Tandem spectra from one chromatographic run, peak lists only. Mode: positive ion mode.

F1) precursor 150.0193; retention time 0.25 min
{"peak_list": [[84.050, 100.0], [85.036, 8.9], [85.054, 14.1], [85.090, 3.6], [98.981, 12.7], [102.061, 9.9], [110.981, 4.0], [128.994, 3.9], [135.003, 3.2], [147.001, 5.5]]}

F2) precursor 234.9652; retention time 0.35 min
{"peak_list": [[84.966, 65.1], [98.981, 100.0], [102.977, 15.6], [110.980, 23.5], [116.992, 35.4], [126.977, 22.6], [128.992, 22.9], [135.003, 30.1], [144.988, 23.9], [147.018, 15.8], [153.013, 15.9], [158.933, 16.7], [162.999, 90.1], [163.998, 31.7], [164.998, 27.3], [190.993, 48.3], [192.992, 23.1], [200.978, 22.7], [203.053, 15.9], [218.988, 68.5], [219.986, 15.1], [220.986, 25.0]]}

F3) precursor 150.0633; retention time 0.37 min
{"peak_list": [[61.019, 5.2], [68.989, 29.6], [82.019, 10.5], [84.050, 22.7], [86.999, 88.2], [88.000, 15.7], [88.996, 6.8], [96.994, 16.4], [98.981, 5.0], [100.030, 19.6], [105.009, 100.0], [106.009, 14.7], [107.007, 6.6], [110.014, 22.5], [118.041, 16.4], [123.019, 41.4], [124.020, 6.1], [128.024, 67.2], [129.024, 8.9], [135.034, 5.3], [146.036, 23.8], [148.138, 6.6]]}

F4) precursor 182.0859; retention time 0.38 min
{"peak_list": [[84.965, 7.9], [91.060, 100.0], [95.055, 40.9], [97.973, 5.9], [105.050, 8.9], [107.056, 20.2], [109.071, 5.3], [118.069, 8.6], [119.055, 65.7], [120.987, 6.2], [123.049, 52.2], [131.024, 11.0], [136.081, 84.9], [138.996, 13.3], [147.048, 10.0], [149.037, 16.4], [153.018, 6.1], [154.990, 12.1], [157.007, 12.1], [162.997, 5.2], [163.995, 8.2], [173.002, 9.9]]}

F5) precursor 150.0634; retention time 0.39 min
{"peak_list": [[61.017, 8.5], [68.989, 29.1], [82.020, 18.7], [84.051, 26.3], [86.999, 100.0], [87.999, 11.7], [88.996, 8.1], [96.995, 16.3], [100.030, 18.7], [105.009, 87.5], [106.009, 7.7], [107.006, 6.3], [110.014, 16.4], [110.041, 5.8], [118.039, 13.7], [119.024, 7.0], [123.019, 29.6], [124.022, 5.4], [128.024, 39.3], [133.039, 6.5], [135.034, 5.5], [146.035, 15.9]]}

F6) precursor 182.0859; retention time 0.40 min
{"peak_list": [[91.060, 100.0], [92.065, 6.1], [95.055, 40.2], [97.974, 7.2], [103.060, 5.3], [105.050, 11.8], [107.055, 13.9], [113.014, 4.8], [118.070, 7.5], [119.054, 58.8], [120.058, 4.6], [123.049, 49.1], [131.024, 9.7], [136.081, 64.6], [136.981, 5.2], [138.995, 7.3], [147.049, 6.8], [149.034, 6.6], [154.992, 5.4], [157.004, 5.7], [163.996, 4.9], [174.994, 4.6]]}

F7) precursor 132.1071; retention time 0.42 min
{"peak_list": [[69.077, 15.0], [84.051, 5.5], [84.087, 10.7], [84.966, 6.5], [86.102, 100.0], [87.107, 6.6]]}

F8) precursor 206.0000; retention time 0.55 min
{"peak_list": [[84.086, 13.6], [84.964, 13.3], [102.975, 12.4], [120.985, 18.6], [122.983, 7.1], [136.979, 10.7], [138.970, 8.5], [138.995, 34.4], [146.973, 14.8], [154.991, 14.4], [155.991, 8.0], [156.982, 13.7], [157.005, 35.3], [159.003, 11.4], [164.975, 57.5], [173.001, 18.8], [174.990, 25.4], [182.985, 100.0], [183.986, 11.0], [184.974, 13.7], [200.996, 34.8], [202.988, 7.0]]}

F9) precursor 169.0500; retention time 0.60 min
{"peak_list": [[84.966, 100.0], [85.969, 3.3], [100.030, 3.7], [102.977, 15.7], [110.013, 3.7], [120.985, 6.1], [122.065, 3.3], [134.068, 4.3], [136.981, 3.8], [145.980, 4.2], [150.063, 3.8], [163.996, 12.0], [164.994, 4.0]]}

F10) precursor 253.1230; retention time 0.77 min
{"peak_list": [[84.051, 4.7], [84.087, 9.3], [120.088, 6.2], [123.050, 7.8], [129.107, 3.6], [136.078, 16.1], [137.050, 27.8], [147.119, 3.7], [149.076, 6.6], [161.077, 3.4], [162.059, 3.2], [165.061, 3.9], [174.988, 3.1], [182.089, 3.2], [183.916, 3.6], [198.932, 8.6], [201.007, 3.4], [216.946, 21.6], [217.945, 3.9], [234.956, 100.0], [235.955, 4.2], [236.956, 3.9]]}

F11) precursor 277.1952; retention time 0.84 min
{"peak_list": [[72.088, 4.3], [84.050, 3.4], [84.086, 3.6], [110.076, 3.5], [120.086, 3.4], [151.130, 4.0], [167.924, 3.5], [169.942, 6.2], [183.917, 3.5], [198.936, 12.0], [206.124, 7.9], [213.926, 3.6], [216.945, 13.3], [219.194, 4.5], [230.932, 4.1], [234.956, 100.0], [235.185, 12.7], [235.958, 11.7], [236.952, 6.9], [252.966, 22.1]]}

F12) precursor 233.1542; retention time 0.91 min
{"peak_list": [[74.068, 23.5], [84.086, 15.7], [84.964, 17.0], [86.104, 47.4], [110.079, 20.2], [116.076, 19.2], [130.071, 19.9], [132.083, 15.4], [143.090, 12.9], [158.935, 15.7], [168.929, 13.2], [174.993, 14.5], [198.933, 55.0], [203.941, 17.0], [216.945, 100.0], [230.930, 17.7]]}

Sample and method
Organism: Mus musculus
MS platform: impact
Sample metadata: material: feces; treatment: Trypanosoma cruzi infection (CL+Luc); health: Chagas disease (infected); extract: 50% methanol; infection phase: post; latitude and longitude as deposited: 32.84 N, 117.26 W; time: day 49 post-infection; method: LC-MS C18 positive ESI, maXis Impact
MassIVE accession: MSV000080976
